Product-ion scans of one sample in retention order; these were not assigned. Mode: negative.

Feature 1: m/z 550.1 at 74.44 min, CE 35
201.9 : 11%
219.9 : 71%
243.8 : 5%
454.3 : 100%
503.8 : 6%
514.2 : 40%
528.9 : 4%
532.2 : 8%

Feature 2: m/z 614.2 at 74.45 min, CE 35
330.5 : 48%
435.5 : 21%
455.5 : 35%
458.0 : 14%
467.6 : 15%
525.8 : 25%
553.3 : 43%
558.9 : 21%
568.0 : 58%
570.1 : 62%
575.1 : 13%
577.4 : 37%
578.2 : 28%
589.1 : 15%
595.6 : 63%
596.3 : 100%
597.2 : 45%
613.8 : 10%

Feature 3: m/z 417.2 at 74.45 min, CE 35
129.3 : 16%
151.1 : 13%
191.2 : 6%
277.5 : 7%
290.2 : 6%
330.3 : 6%
335.3 : 10%
347.2 : 5%
348.9 : 5%
353.2 : 79%
353.8 : 7%
354.4 : 11%
371.2 : 100%
373.1 : 10%
381.3 : 16%
389.5 : 5%
398.8 : 17%
399.5 : 26%
400.6 : 4%
401.5 : 5%

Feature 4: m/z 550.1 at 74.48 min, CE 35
201.9 : 11%
220.0 : 56%
445.6 : 4%
454.3 : 100%
506.3 : 4%
514.2 : 22%
526.5 : 5%
531.8 : 7%
533.0 : 6%

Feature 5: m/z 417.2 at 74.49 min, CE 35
157.0 : 11%
191.1 : 11%
205.2 : 6%
234.1 : 11%
235.0 : 6%
236.9 : 5%
257.4 : 19%
283.4 : 12%
311.4 : 6%
315.3 : 20%
335.2 : 8%
342.5 : 16%
349.2 : 19%
353.3 : 77%
355.3 : 8%
371.1 : 100%
372.2 : 11%
373.3 : 31%
381.3 : 17%
393.9 : 21%
398.9 : 37%
400.0 : 44%
400.6 : 17%
401.7 : 10%
402.8 : 16%
408.5 : 17%
411.2 : 12%
413.3 : 12%

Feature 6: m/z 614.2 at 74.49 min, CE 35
214.3 : 16%
257.0 : 6%
282.0 : 26%
339.2 : 68%
399.2 : 29%
409.3 : 43%
413.1 : 37%
485.2 : 24%
519.3 : 62%
522.3 : 17%
527.1 : 30%
532.0 : 7%
538.1 : 27%
542.0 : 22%
547.0 : 12%
567.9 : 83%
568.5 : 27%
570.0 : 22%
571.2 : 64%
576.4 : 19%
591.0 : 17%
595.2 : 100%
596.3 : 71%
598.2 : 18%
606.5 : 45%

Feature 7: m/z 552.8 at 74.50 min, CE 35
203.9 : 13%
220.9 : 5%
221.8 : 43%
456.3 : 100%
457.4 : 6%
506.3 : 5%
507.1 : 4%
514.3 : 15%
515.7 : 8%
516.3 : 14%
525.4 : 9%
534.3 : 9%
552.9 : 7%

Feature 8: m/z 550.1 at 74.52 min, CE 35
201.8 : 25%
219.9 : 91%
366.2 : 5%
454.3 : 100%
458.4 : 8%
504.2 : 5%
506.8 : 6%
512.7 : 9%
514.3 : 38%
532.8 : 8%

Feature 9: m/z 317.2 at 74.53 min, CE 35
299.2 : 100%

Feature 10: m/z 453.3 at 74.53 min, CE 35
200.8 : 4%
407.4 : 100%
435.3 : 5%

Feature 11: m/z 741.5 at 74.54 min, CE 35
277.3 : 14%
475.5 : 7%
483.6 : 9%
487.4 : 5%
505.4 : 100%
629.8 : 6%
657.4 : 5%
673.3 : 13%
695.2 : 5%
697.3 : 7%
718.9 : 8%
723.1 : 6%

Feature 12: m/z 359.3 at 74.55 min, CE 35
341.3 : 100%
343.3 : 9%

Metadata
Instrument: LTQ-FT (Thermo Fisher Scientific)
Run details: a blank or control run
Dataset: LC-MS analysis of parsley
